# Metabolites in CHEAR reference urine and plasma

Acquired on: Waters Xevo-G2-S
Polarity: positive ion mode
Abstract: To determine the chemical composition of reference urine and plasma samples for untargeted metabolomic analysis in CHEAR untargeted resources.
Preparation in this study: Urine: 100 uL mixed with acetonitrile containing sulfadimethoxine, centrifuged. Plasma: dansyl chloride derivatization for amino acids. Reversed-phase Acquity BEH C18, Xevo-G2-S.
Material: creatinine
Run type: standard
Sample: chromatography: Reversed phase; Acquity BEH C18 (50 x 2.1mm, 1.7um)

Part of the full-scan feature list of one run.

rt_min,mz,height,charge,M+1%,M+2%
0.19,139.988,3.1e2,-,-,-
0.21,279.086,1.6e2,-,-,-
0.28,242.277,1.7e2,-,-,-
0.29,146.983,1.7e2,-,-,-
0.42,144.978,1.9e2,-,-,-
0.48,764.553,1.7e2,-,-,-
0.50,663.447,1.0e3,1,33,-
0.58,376.258,6.1e3,-,-,-
0.66,311.078,4.3e4,-,-,-
0.66,144.982,3.6e3,-,-,-
0.66,146.981,1.0e3,-,-,-
0.67,242.282,1.3e4,-,-,-
0.67,312.066,4.3e2,-,-,-
0.67,131.531,3.5e2,-,-,-
0.67,131.543,1.9e2,-,-,-
0.67,313.092,1.7e2,-,-,-
0.69,144.986,4.2e2,-,-,-
0.69,102.130,3.6e2,-,-,-
0.69,80.048,2.0e2,-,-,-
0.71,171.152,1.7e2,-,-,-
0.74,279.095,7.8e2,-,-,-
0.86,279.097,4.2e2,-,-,-
0.91,284.912,2.4e2,-,-,-
0.91,139.988,2.3e2,-,-,-
0.93,111.022,2.2e2,-,-,-
0.93,141.984,1.7e2,-,-,-
0.94,144.987,2.2e2,-,-,-
1.03,144.982,1.6e3,1,3,35
1.03,111.020,1.6e2,-,-,-
1.07,139.995,1.7e2,-,-,-
1.14,131.533,1.7e2,-,-,-
1.24,102.124,1.9e2,-,-,-
1.51,111.025,2.7e2,-,-,-
1.53,139.981,2.6e2,-,-,-
1.53,286.907,1.8e2,-,-,-
1.55,102.127,1.3e3,-,-,-
1.55,144.983,1.2e3,-,-,-
1.58,139.986,5.1e2,-,-,-
1.60,139.990,5.6e2,-,-,-
1.60,141.985,2.2e2,-,-,-
1.62,494.805,2.6e2,-,-,-
1.62,184.987,1.6e2,-,-,-
1.64,494.794,3.5e2,-,-,-
1.65,112.017,2.3e2,-,-,-
1.67,131.530,2.7e2,-,-,-
1.74,171.143,1.6e2,-,-,-
1.77,171.151,1.8e2,-,-,-
1.79,279.092,1.4e3,-,-,-
1.79,280.086,1.9e2,-,-,-
1.86,279.070,2.8e2,-,-,-
1.93,132.532,3.3e2,-,-,-
1.93,475.275,2.2e2,-,-,-
1.94,131.534,1.0e3,-,-,-
1.94,537.524,3.7e2,-,-,-
1.94,243.289,3.6e2,-,-,-
1.96,111.524,5.0e2,-,-,-
1.96,284.928,2.7e2,-,-,-
1.96,537.540,2.4e2,-,-,-
1.98,103.958,2.9e2,-,-,-
2.00,284.903,1.0e3,-,-,-
2.00,286.906,4.7e2,-,-,-
2.00,280.091,2.7e2,-,-,-
2.00,184.977,2.3e2,-,-,-
2.00,132.539,2.1e2,-,-,-
2.01,284.909,1.3e3,-,-,-
2.01,279.109,2.6e2,-,-,-
2.01,132.033,2.0e2,-,-,-
2.01,186.987,1.8e2,-,-,-
2.01,280.099,1.8e2,-,-,-
2.03,99.515,6.8e2,-,-,-
2.03,279.075,2.6e2,-,-,-
2.03,165.988,1.8e2,-,-,-
2.06,285.917,3.2e2,-,-,-
2.06,133.068,1.8e2,-,-,-
2.06,132.523,1.6e2,-,-,-
2.08,131.529,7.9e2,-,-,-
2.08,132.534,3.5e2,-,-,-
2.08,284.892,3.5e2,-,-,-
2.08,286.925,1.7e2,-,-,-
2.08,145.991,1.7e2,-,-,-
2.10,201.970,2.0e2,-,-,-
2.13,144.982,6.5e3,1,3,33
2.13,184.983,5.5e2,-,-,-
2.13,105.954,3.5e2,-,-,-
2.13,98.961,1.8e2,-,-,-
2.15,103.955,8.5e2,-,-,-
2.15,229.134,2.3e2,-,-,-
2.16,167.990,2.0e2,-,-,-
2.18,182.964,1.6e2,-,-,-
2.20,184.987,7.2e2,1,13,-
2.20,103.960,3.8e2,-,-,-
2.20,112.149,2.6e2,-,-,-
2.22,131.528,4.4e2,-,-,-
2.22,284.930,3.7e2,-,-,-
2.24,146.978,1.2e3,-,-,-
2.24,243.298,2.3e2,-,-,-
2.24,145.136,2.1e2,-,-,-
2.25,100.506,3.8e2,-,-,-
2.25,113.010,2.6e2,-,-,-
2.25,114.018,2.3e2,-,-,-
